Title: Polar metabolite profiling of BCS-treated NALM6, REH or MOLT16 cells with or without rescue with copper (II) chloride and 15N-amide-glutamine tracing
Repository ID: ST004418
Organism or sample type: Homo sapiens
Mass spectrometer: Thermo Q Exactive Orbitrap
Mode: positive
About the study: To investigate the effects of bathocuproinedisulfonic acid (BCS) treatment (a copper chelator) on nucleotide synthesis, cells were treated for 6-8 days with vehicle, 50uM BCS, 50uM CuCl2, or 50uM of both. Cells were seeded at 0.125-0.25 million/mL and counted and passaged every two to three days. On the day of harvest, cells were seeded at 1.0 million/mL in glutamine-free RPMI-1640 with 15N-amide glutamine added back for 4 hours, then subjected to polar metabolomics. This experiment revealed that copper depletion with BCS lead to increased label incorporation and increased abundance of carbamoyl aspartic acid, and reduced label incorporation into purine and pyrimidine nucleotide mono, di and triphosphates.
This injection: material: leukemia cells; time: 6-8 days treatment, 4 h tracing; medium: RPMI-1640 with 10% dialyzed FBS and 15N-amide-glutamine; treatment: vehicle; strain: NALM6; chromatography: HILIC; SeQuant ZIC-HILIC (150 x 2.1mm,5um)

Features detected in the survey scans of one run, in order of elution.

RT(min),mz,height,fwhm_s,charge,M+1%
8.07,245.075,1.7e5,42,-,-
8.07,261.107,1.5e5,13,-,-
8.07,112.039,1.3e5,74,-,-
8.07,74.024,9.7e4,15,-,-
8.10,247.128,4.7e5,13,1,12
8.10,370.073,1.4e5,21,-,-
8.10,386.048,8.0e4,12,-,-
8.10,224.076,7.0e4,12,-,-
8.12,172.067,6.8e5,13,-,-
8.12,384.091,2.0e5,16,-,-
8.12,329.060,1.1e5,10,-,-
8.12,167.052,9.1e4,10,-,-
8.12,233.084,7.0e4,16,-,-
8.12,832.112,6.8e4,10,-,-
8.12,188.036,6.6e4,7,-,-
8.15,810.129,3.7e5,15,1,33
8.15,264.107,8.6e4,49,-,-
8.15,154.044,7.9e4,12,-,-
8.15,422.031,7.3e4,7,-,-
8.17,307.039,2.7e5,10,-,-
8.17,181.060,1.1e5,22,-,-
8.17,278.026,1.0e5,13,-,-
8.17,281.042,8.2e4,6,-,-
8.20,256.045,5.5e5,40,1,13
8.20,230.065,4.9e5,16,-,-
8.20,243.047,3.1e5,15,-,-
8.20,375.082,2.6e5,9,-,-
8.20,209.003,1.7e5,22,-,-
8.20,229.062,1.2e5,9,-,-
8.20,288.083,9.1e4,10,-,-
8.20,247.029,8.3e4,6,-,-
8.20,241.022,8.0e4,7,-,-
8.20,123.092,7.9e4,61,-,-
8.20,397.064,7.4e4,7,-,-
8.20,291.118,7.2e4,52,-,-
8.20,374.086,6.7e4,9,-,-
8.22,247.092,5.7e5,18,1,11
8.22,123.055,4.8e5,13,-,-
8.22,248.076,3.7e5,55,-,-
8.22,204.064,3.3e5,13,-,-
8.22,359.038,3.0e5,18,-,-
8.22,149.035,2.9e5,15,-,-
8.22,204.087,2.4e5,59,-,-
8.22,215.055,2.2e5,24,-,-
8.22,109.040,1.8e5,12,-,-
8.22,186.053,1.7e5,10,-,-
8.22,158.045,1.5e5,68,-,-
8.22,130.159,1.2e5,65,-,-
8.22,194.118,1.1e5,114,-,-
8.22,361.053,1.1e5,9,-,-
8.22,221.065,8.8e4,13,-,-
8.22,138.032,8.1e4,7,-,-
8.22,270.058,7.4e4,33,-,-
8.25,198.149,7.6e4,71,-,-
8.25,151.050,6.8e4,9,-,-
8.25,237.108,6.7e4,27,-,-
8.25,115.087,6.0e4,15,-,-
8.27,235.092,3.8e5,19,-,-
8.27,260.076,3.3e5,59,-,-
8.27,347.087,2.8e5,10,-,-
8.27,216.050,2.1e5,16,-,-
8.27,284.069,1.1e5,15,-,-
8.27,88.039,1.1e5,18,-,-
8.27,356.098,7.7e4,12,-,-
8.27,306.013,7.0e4,7,-,-
8.29,160.061,5.8e5,15,-,-
8.29,294.081,3.7e5,59,-,-
8.29,276.070,2.9e5,41,-,-
8.29,438.099,2.8e5,10,-,-
8.29,168.077,2.1e5,15,-,-
8.29,227.102,2.0e5,33,-,-
8.29,173.021,1.7e5,10,-,-
8.29,236.150,1.6e5,18,-,-
8.29,177.088,1.6e5,15,-,-
8.29,98.984,1.4e5,13,-,-
8.29,361.207,1.2e5,13,-,-
8.29,290.099,1.2e5,16,-,-
8.29,245.112,1.1e5,34,-,-
8.29,280.102,1.0e5,64,-,-
8.29,347.016,9.2e4,10,-,-
8.29,472.239,9.1e4,16,-,-
8.29,353.025,7.9e4,12,-,-
8.29,186.076,7.9e4,55,-,-
8.29,344.992,7.8e4,10,-,-
8.29,322.007,7.0e4,12,-,-
8.29,454.118,7.0e4,16,-,-
8.32,326.087,5.4e5,13,-,-
8.32,331.043,5.3e5,13,-,-
8.32,180.087,3.7e5,15,-,-
8.32,305.000,2.9e5,13,-,-
8.32,192.041,1.7e5,15,-,-
8.32,328.103,1.5e5,10,-,-
8.32,325.091,1.4e5,10,-,-
8.32,300.993,1.2e5,12,-,-
8.32,347.003,8.1e4,6,-,-
8.32,192.062,7.1e4,9,-,-
8.32,413.061,6.9e4,6,-,-
8.34,293.037,2.2e5,12,-,-
8.34,333.059,1.9e5,12,-,-
8.34,500.105,1.6e5,10,-,-
